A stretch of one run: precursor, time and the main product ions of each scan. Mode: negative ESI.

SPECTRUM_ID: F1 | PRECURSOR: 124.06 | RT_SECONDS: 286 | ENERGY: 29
#Ion m/z	relative abundance [%]
59.91	2
61.09	3
61.71	73
79.51	63
90.79	14
91.96	5
92.90	7
94.83	3
96.85	4
102.91	2
103.87	9
104.85	33
105.87	6
108.92	6
109.88	2
123.74	100

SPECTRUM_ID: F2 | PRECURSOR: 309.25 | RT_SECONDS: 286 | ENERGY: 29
#Ion m/z	relative abundance [%]
170.92	2
193.09	2
209.00	2
227.06	9
247.20	2
273.14	2
291.22	100
292.14	9

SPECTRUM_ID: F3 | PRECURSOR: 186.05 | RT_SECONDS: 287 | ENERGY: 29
#Ion m/z	relative abundance [%]
89.82	15
90.87	17
91.85	26
92.76	18
110.81	9
115.79	20
116.77	13
122.94	13
124.09	44
125.04	31
134.94	8
135.75	8
140.95	21
146.15	34
146.83	33
148.02	42
148.83	9
154.98	9
156.02	8
165.96	41
166.94	100
167.89	45

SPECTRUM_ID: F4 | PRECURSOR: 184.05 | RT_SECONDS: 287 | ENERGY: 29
#Ion m/z	relative abundance [%]
68.72	16
88.80	100
89.78	12
90.80	25
92.83	13
115.76	16
119.91	17
120.88	18
123.01	14
131.73	12
133.91	12
138.99	34
139.96	30
140.97	25
145.20	22
145.98	30
146.96	30
152.92	20
153.89	12
164.15	24
164.89	59
165.89	95

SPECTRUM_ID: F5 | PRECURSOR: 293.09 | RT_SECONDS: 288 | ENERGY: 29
#Ion m/z	relative abundance [%]
193.08	34
194.00	3
221.14	36
236.08	100
237.22	2
249.21	30
250.21	2
275.15	1

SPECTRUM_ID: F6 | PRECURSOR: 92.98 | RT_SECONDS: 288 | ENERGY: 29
#Ion m/z	relative abundance [%]
91.92	7
92.75	100

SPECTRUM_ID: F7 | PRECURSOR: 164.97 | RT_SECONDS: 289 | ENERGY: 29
#Ion m/z	relative abundance [%]
60.78	9
73.78	31
74.85	27
86.63	11
92.86	27
99.89	14
100.85	18
101.81	13
102.84	10
117.99	9
120.76	30
121.91	8
131.91	9
132.94	40
133.98	14
134.97	12
135.85	26
136.95	100
146.81	40
148.96	77
149.85	9
164.97	31

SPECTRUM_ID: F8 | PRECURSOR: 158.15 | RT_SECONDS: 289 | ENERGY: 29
#Ion m/z	relative abundance [%]
112.89	1
114.76	2
139.05	1
158.07	100

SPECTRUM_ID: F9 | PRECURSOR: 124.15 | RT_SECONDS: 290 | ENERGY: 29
#Ion m/z	relative abundance [%]
59.61	10
60.57	3
61.59	100
79.53	98
90.60	14
91.80	5
92.74	3
96.78	8
104.01	12
104.90	33
105.96	3
110.81	3
123.86	84

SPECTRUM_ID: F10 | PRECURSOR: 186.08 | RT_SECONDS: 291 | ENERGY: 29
#Ion m/z	relative abundance [%]
89.87	6
90.83	18
91.79	26
92.94	24
103.88	6
115.86	11
116.94	11
121.77	10
123.00	13
123.88	43
125.00	22
134.87	8
141.00	11
145.93	15
146.96	43
147.92	36
148.92	11
154.98	9
165.91	34
166.80	100
167.85	43
185.90	9

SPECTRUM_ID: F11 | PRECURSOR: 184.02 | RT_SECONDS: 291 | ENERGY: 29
#Ion m/z	relative abundance [%]
88.85	100
90.67	19
91.84	22
92.75	21
115.97	28
119.73	15
120.81	31
121.93	13
122.84	13
123.81	25
132.91	15
134.01	13
138.85	43
139.86	26
140.85	26
144.90	28
145.89	41
146.93	43
154.94	27
163.94	17
165.16	95
166.00	97

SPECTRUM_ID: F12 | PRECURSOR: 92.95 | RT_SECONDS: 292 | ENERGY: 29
#Ion m/z	relative abundance [%]
72.04	1
72.95	1
92.69	100

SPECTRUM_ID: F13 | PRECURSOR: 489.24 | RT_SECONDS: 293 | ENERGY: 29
#Ion m/z	relative abundance [%]
172.99	2
190.99	35
191.96	3
253.12	1
271.12	7
290.07	1
297.16	35
298.19	8
308.03	30
309.14	7
314.49	2
315.24	5
351.28	13
351.92	100
353.12	14
471.35	8

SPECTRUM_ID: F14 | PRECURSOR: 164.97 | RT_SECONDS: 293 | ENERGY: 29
#Ion m/z	relative abundance [%]
60.83	9
73.82	28
74.80	26
75.75	8
86.88	8
92.93	21
99.82	12
100.95	18
101.88	15
102.89	8
117.85	6
120.24	10
120.94	30
132.90	32
133.83	7
135.97	20
136.83	100
146.02	8
147.04	33
148.83	57
149.97	8
165.01	26

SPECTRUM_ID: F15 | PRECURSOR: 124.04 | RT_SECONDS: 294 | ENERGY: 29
#Ion m/z	relative abundance [%]
59.57	16
61.73	96
79.26	15
79.88	45
83.12	1
90.71	21
91.78	8
92.83	5
93.89	4
95.91	2
96.94	4
103.73	9
104.82	28
108.63	4
123.81	100

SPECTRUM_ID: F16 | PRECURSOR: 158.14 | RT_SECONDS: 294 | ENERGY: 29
#Ion m/z	relative abundance [%]
111.92	1
112.78	1
114.05	1
114.82	2
128.91	1
139.07	1
158.06	100

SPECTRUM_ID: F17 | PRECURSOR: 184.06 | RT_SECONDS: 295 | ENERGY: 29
#Ion m/z	relative abundance [%]
68.63	12
88.86	71
89.68	17
90.78	22
91.81	12
110.87	11
115.00	12
115.97	12
120.91	20
123.88	15
133.00	12
138.91	29
139.99	13
141.03	10
144.75	15
145.92	32
146.95	26
152.94	15
155.15	19
164.98	75
165.93	100
166.85	11

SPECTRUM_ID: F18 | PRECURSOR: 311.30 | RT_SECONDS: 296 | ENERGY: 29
#Ion m/z	relative abundance [%]
139.01	7
164.94	2
171.02	20
172.02	6
193.08	44
194.11	5
198.08	2
201.11	2
202.08	2
209.25	3
210.32	1
211.13	22
212.12	2
227.05	2
249.30	2
274.23	3
275.22	3
282.13	2
291.11	3
292.14	12
293.19	100
294.28	17

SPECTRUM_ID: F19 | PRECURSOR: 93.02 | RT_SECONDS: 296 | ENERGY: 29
#Ion m/z	relative abundance [%]
72.92	1
92.73	100

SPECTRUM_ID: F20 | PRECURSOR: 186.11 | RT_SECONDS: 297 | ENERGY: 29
#Ion m/z	relative abundance [%]
88.85	7
89.80	9
90.84	15
91.67	18
92.85	25
115.90	12
116.95	10
121.97	10
122.86	20
123.84	35
124.89	26
134.90	10
141.07	20
146.21	14
146.84	29
147.88	30
148.89	13
154.00	8
154.98	10
165.86	40
166.99	100
167.94	55

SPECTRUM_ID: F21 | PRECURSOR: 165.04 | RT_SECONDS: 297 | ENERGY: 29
#Ion m/z	relative abundance [%]
59.84	14
73.74	33
74.80	15
75.85	8
83.86	13
86.88	13
90.87	9
92.73	30
100.81	23
101.93	22
102.91	9
117.97	9
120.94	29
131.92	11
132.89	56
133.94	15
135.91	24
136.95	100
146.90	33
148.89	65
149.96	11
164.82	35

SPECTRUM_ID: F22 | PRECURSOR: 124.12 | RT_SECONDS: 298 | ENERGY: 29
#Ion m/z	relative abundance [%]
59.81	6
61.69	76
79.18	24
79.78	35
80.76	5
90.88	13
91.87	14
92.75	8
103.80	11
104.90	14
105.70	4
108.83	4
123.87	100

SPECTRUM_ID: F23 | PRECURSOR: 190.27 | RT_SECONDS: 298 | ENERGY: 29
#Ion m/z	relative abundance [%]
190.08	100

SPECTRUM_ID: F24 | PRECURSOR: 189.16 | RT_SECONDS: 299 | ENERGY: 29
#Ion m/z	relative abundance [%]
128.10	1
144.94	1
150.20	1
160.92	1
162.10	1
162.86	1
171.07	1
189.33	100

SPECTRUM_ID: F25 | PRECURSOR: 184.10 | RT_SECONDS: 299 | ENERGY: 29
#Ion m/z	relative abundance [%]
88.84	82
90.64	14
91.76	18
110.83	13
114.97	15
115.82	19
120.92	31
123.05	17
123.88	15
132.90	16
139.15	54
139.96	44
140.95	37
145.00	13
145.84	36
147.02	42
147.89	18
153.93	14
156.75	13
164.91	100
166.02	94
166.97	19

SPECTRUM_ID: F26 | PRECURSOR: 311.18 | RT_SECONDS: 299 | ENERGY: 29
#Ion m/z	relative abundance [%]
138.98	15
139.92	2
152.93	2
155.05	1
171.02	26
172.07	2
193.14	4
197.01	2
209.21	1
211.15	10
226.93	1
249.28	1
266.11	3
275.27	2
291.32	1
293.18	100
294.29	17

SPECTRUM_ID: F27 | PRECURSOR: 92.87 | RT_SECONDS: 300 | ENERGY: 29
#Ion m/z	relative abundance [%]
72.89	1
73.63	1
92.73	100

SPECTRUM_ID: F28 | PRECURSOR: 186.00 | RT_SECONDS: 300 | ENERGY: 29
#Ion m/z	relative abundance [%]
89.32	8
90.94	18
91.77	23
92.84	18
114.90	9
115.82	12
116.96	10
121.97	13
123.07	17
123.98	39
125.00	20
135.79	7
141.02	15
145.74	18
146.92	35
147.98	33
154.91	13
155.95	9
165.80	38
166.91	100
167.89	29
186.05	12

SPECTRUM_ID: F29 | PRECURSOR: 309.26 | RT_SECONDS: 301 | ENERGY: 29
#Ion m/z	relative abundance [%]
114.81	3
137.05	4
153.08	2
155.06	13
170.97	14
172.08	1
193.09	8
209.20	2
263.10	3
264.18	2
265.17	4
291.21	100
292.17	14

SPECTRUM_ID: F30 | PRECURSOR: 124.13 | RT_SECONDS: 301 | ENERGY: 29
#Ion m/z	relative abundance [%]
59.86	5
61.79	91
79.69	76
81.10	2
90.76	15
91.73	9
92.81	5
103.61	11
104.88	15
105.74	4
106.99	1
108.73	4
123.81	100

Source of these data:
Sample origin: Nicotiana tabacum
Method: LC-MS negative ion mode, Thermo LTQ
Strain: White Burley
Material: leaf
Study: M-CMV infected Nicotiana tabacum
